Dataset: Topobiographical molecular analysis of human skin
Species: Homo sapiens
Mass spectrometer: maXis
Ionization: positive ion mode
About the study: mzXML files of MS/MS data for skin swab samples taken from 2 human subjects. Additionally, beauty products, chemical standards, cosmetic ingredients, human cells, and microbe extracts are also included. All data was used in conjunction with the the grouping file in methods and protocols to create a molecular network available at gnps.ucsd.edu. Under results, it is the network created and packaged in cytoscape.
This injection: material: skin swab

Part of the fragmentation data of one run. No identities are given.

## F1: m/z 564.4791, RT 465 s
| ProductMz | intensity |
| :-: | :-: |
| 549.4455 | 361 |
| 548.5031 | 377 |
| 548.4277 | 869 |
| 547.4923 | 410 |
| 547.4185 | 3623 |
| 523.4316 | 410 |
| 405.0927 | 410 |
| 329.3108 | 393 |
| 311.2882 | 410 |
| 310.2823 | 2639 |
| 309.2785 | 10000 |
| 308.3509 | 344 |
| 283.2652 | 607 |
| 266.2496 | 525 |
| 265.7527 | 344 |
| 265.2508 | 1016 |
| 265.1696 | 393 |
| 247.2440 | 344 |
| 215.1252 | 328 |
| 199.2014 | 328 |
| 195.1339 | 459 |
| 177.1091 | 377 |
| 171.1393 | 344 |
| 150.0719 | 328 |
| 125.0050 | 377 |
| 121.1036 | 361 |
| 117.0899 | 361 |
| 91.0538 | 410 |

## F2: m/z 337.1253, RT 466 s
| ProductMz | intensity |
| :-: | :-: |
| 321.2191 | 9091 |
| 297.1330 | 8636 |
| 185.0069 | 10000 |
| 184.8872 | 6360 |
| 113.0634 | 9545 |
| 112.9915 | 9545 |

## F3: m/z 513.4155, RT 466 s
| ProductMz | intensity |
| :-: | :-: |
| 511.4373 | 1638 |
| 511.3758 | 3536 |
| 507.8536 | 3880 |
| 507.3568 | 3277 |
| 506.3737 | 1897 |
| 505.8771 | 3880 |
| 505.3719 | 4224 |
| 504.8756 | 10000 |
| 502.8787 | 2156 |
| 498.3572 | 1724 |
| 494.4149 | 1638 |
| 392.7515 | 2156 |
| 384.2402 | 1638 |
| 371.2534 | 1897 |
| 291.1998 | 1897 |
| 266.1483 | 2500 |
| 231.1214 | 2156 |
| 224.1386 | 1724 |
| 213.1186 | 1724 |
| 177.0910 | 3621 |
| 174.0831 | 1638 |
| 146.0993 | 1638 |
| 133.0826 | 2673 |
| 117.0877 | 1638 |

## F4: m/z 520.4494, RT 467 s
| ProductMz | intensity |
| :-: | :-: |
| 504.3920 | 1357 |
| 503.3993 | 1324 |
| 492.2601 | 729 |
| 484.3840 | 497 |
| 483.3632 | 596 |
| 459.0809 | 662 |
| 452.4934 | 828 |
| 381.1988 | 662 |
| 337.1167 | 563 |
| 334.7704 | 894 |
| 322.1744 | 729 |
| 313.2688 | 497 |
| 311.2684 | 662 |
| 310.2869 | 1920 |
| 309.2776 | 10000 |
| 281.8079 | 629 |
| 279.1774 | 762 |
| 278.8187 | 662 |
| 245.1370 | 1423 |
| 227.1302 | 1225 |
| 177.1155 | 662 |
| 144.0257 | 629 |
| 133.1010 | 795 |
| 133.0849 | 695 |
| 107.0837 | 927 |

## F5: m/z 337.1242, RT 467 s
| ProductMz | intensity |
| :-: | :-: |
| 317.1017 | 10000 |
| 293.1800 | 6251 |
| 224.0553 | 8749 |
| 195.0646 | 8335 |

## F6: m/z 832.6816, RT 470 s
| ProductMz | intensity |
| :-: | :-: |
| 820.0246 | 2121 |
| 816.7499 | 2424 |
| 816.6076 | 2121 |
| 815.6024 | 10000 |
| 647.3772 | 2324 |
| 533.3429 | 2525 |
| 493.3102 | 2121 |
| 491.3318 | 3434 |
| 453.2335 | 2324 |
| 358.3379 | 2525 |
| 357.3253 | 2121 |
| 355.7659 | 2020 |
| 320.1855 | 2222 |
| 313.3058 | 2020 |
| 309.1892 | 2930 |
| 306.8026 | 2020 |
| 298.7389 | 2121 |
| 265.1677 | 3029 |
| 245.1313 | 2424 |
| 222.1427 | 2424 |
| 221.1334 | 3837 |
| 220.1235 | 2121 |
| 198.0301 | 2121 |
| 177.1101 | 2222 |
| 173.1478 | 2020 |
| 159.1384 | 2324 |
| 131.0750 | 2726 |
| 126.0652 | 2525 |

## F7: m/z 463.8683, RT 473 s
| ProductMz | intensity |
| :-: | :-: |
| 459.0720 | 1237 |
| 455.8194 | 2181 |
| 455.3287 | 3274 |
| 453.3507 | 1273 |
| 452.8512 | 1455 |
| 428.3746 | 764 |
| 405.3243 | 764 |
| 387.2741 | 800 |
| 384.3153 | 3855 |
| 383.3125 | 10000 |
| 364.7316 | 873 |
| 349.2634 | 945 |
| 330.2391 | 1127 |
| 322.1595 | 800 |
| 320.2389 | 800 |
| 319.1973 | 764 |
| 307.1405 | 873 |
| 272.7009 | 764 |
| 272.1971 | 1345 |
| 269.8259 | 836 |
| 243.1790 | 1564 |
| 231.1957 | 1455 |
| 214.1515 | 2255 |
| 185.1386 | 800 |
| 177.1108 | 873 |
| 173.1548 | 1527 |
| 118.0945 | 800 |
| 115.1085 | 1564 |

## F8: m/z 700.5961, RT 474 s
| ProductMz | intensity |
| :-: | :-: |
| 698.4885 | 1958 |
| 697.1282 | 1678 |
| 684.5278 | 4405 |
| 683.5352 | 10000 |
| 640.4555 | 1329 |
| 618.6024 | 1329 |
| 542.2551 | 1399 |
| 485.2536 | 1399 |
| 473.1288 | 1329 |
| 459.2771 | 2728 |
| 414.9799 | 1399 |
| 358.3375 | 1329 |
| 357.3398 | 1958 |
| 348.1570 | 1608 |
| 309.1892 | 1538 |
| 302.1816 | 1468 |
| 296.2185 | 1608 |
| 293.1810 | 1748 |
| 279.9983 | 1329 |
| 278.0953 | 1399 |
| 243.1400 | 1329 |
| 237.1845 | 1468 |
| 210.1193 | 1399 |
| 195.1311 | 1468 |
| 177.0863 | 1678 |
| 133.0842 | 3566 |
| 125.0894 | 1468 |
| 117.0920 | 1678 |

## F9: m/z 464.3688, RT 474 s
| ProductMz | intensity |
| :-: | :-: |
| 462.2382 | 766 |
| 427.3095 | 728 |
| 387.2663 | 843 |
| 385.3182 | 1111 |
| 384.3153 | 2683 |
| 383.3148 | 10000 |
| 371.2495 | 920 |
| 348.2806 | 1417 |
| 333.8142 | 728 |
| 333.6725 | 804 |
| 307.1545 | 920 |
| 298.2801 | 766 |
| 295.1519 | 728 |
| 289.2274 | 843 |
| 283.8405 | 728 |
| 275.2117 | 766 |
| 264.1830 | 728 |
| 257.2332 | 958 |
| 243.1772 | 920 |
| 231.1963 | 1302 |
| 214.1527 | 996 |
| 207.1042 | 766 |
| 177.1120 | 1035 |
| 174.1590 | 651 |
| 173.1533 | 1417 |
| 139.0727 | 843 |
| 137.1055 | 1035 |
| 135.0992 | 766 |

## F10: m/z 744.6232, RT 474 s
| ProductMz | intensity |
| :-: | :-: |
| 729.5521 | 2572 |
| 728.5554 | 3334 |
| 727.5562 | 10000 |
| 503.3155 | 2191 |
| 476.1521 | 2191 |
| 374.9899 | 2476 |
| 370.2733 | 2572 |
| 348.2831 | 4191 |
| 333.2042 | 2191 |
| 327.7650 | 2382 |
| 309.1892 | 4096 |
| 307.1893 | 2476 |
| 301.7118 | 2096 |
| 298.7389 | 2476 |
| 289.2420 | 2858 |
| 279.1871 | 2667 |
| 272.2021 | 2382 |
| 269.7247 | 2191 |
| 261.1542 | 2096 |
| 243.1772 | 2096 |
| 233.1751 | 2763 |
| 214.1526 | 2572 |
| 207.0269 | 2096 |
| 206.1125 | 2476 |
| 203.1633 | 2287 |
| 185.1340 | 2476 |
| 173.1533 | 4096 |
| 115.1125 | 2096 |

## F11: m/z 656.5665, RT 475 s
| ProductMz | intensity |
| :-: | :-: |
| 654.4916 | 1259 |
| 653.8937 | 1653 |
| 653.5049 | 2047 |
| 641.5051 | 2205 |
| 640.5063 | 3778 |
| 639.5055 | 10000 |
| 491.3406 | 1181 |
| 485.2498 | 1339 |
| 415.2450 | 1181 |
| 410.9478 | 1653 |
| 401.2284 | 1496 |
| 372.2154 | 2126 |
| 358.3536 | 1418 |
| 357.3399 | 2519 |
| 351.2875 | 1496 |
| 335.0576 | 2047 |
| 320.1891 | 1575 |
| 313.3110 | 1732 |
| 309.1914 | 1496 |
| 270.2983 | 1889 |
| 263.1306 | 1732 |
| 233.1721 | 1496 |
| 221.1377 | 1732 |
| 177.1075 | 2519 |
| 147.0958 | 1575 |
| 145.0821 | 1811 |
| 135.1177 | 1575 |
| 133.0871 | 1653 |

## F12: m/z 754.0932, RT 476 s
| ProductMz | intensity |
| :-: | :-: |
| 752.5776 | 6641 |
| 752.0720 | 7236 |
| 751.5765 | 10000 |
| 745.9816 | 979 |
| 745.5472 | 1234 |
| 735.4249 | 894 |
| 734.4440 | 979 |
| 707.9732 | 894 |
| 533.6506 | 1021 |
| 487.3157 | 894 |
| 485.2755 | 894 |
| 429.2721 | 1532 |
| 427.2930 | 894 |
| 371.2418 | 936 |
| 365.1342 | 1702 |
| 337.2739 | 936 |
| 337.1073 | 1575 |
| 277.2935 | 936 |
| 233.1736 | 1320 |
| 227.1985 | 1191 |
| 217.1807 | 936 |
| 173.1549 | 2085 |
| 161.0780 | 894 |
| 146.0921 | 1362 |
| 117.0907 | 1149 |
| 116.0809 | 936 |
| 115.1110 | 2383 |
| 97.0988 | 851 |
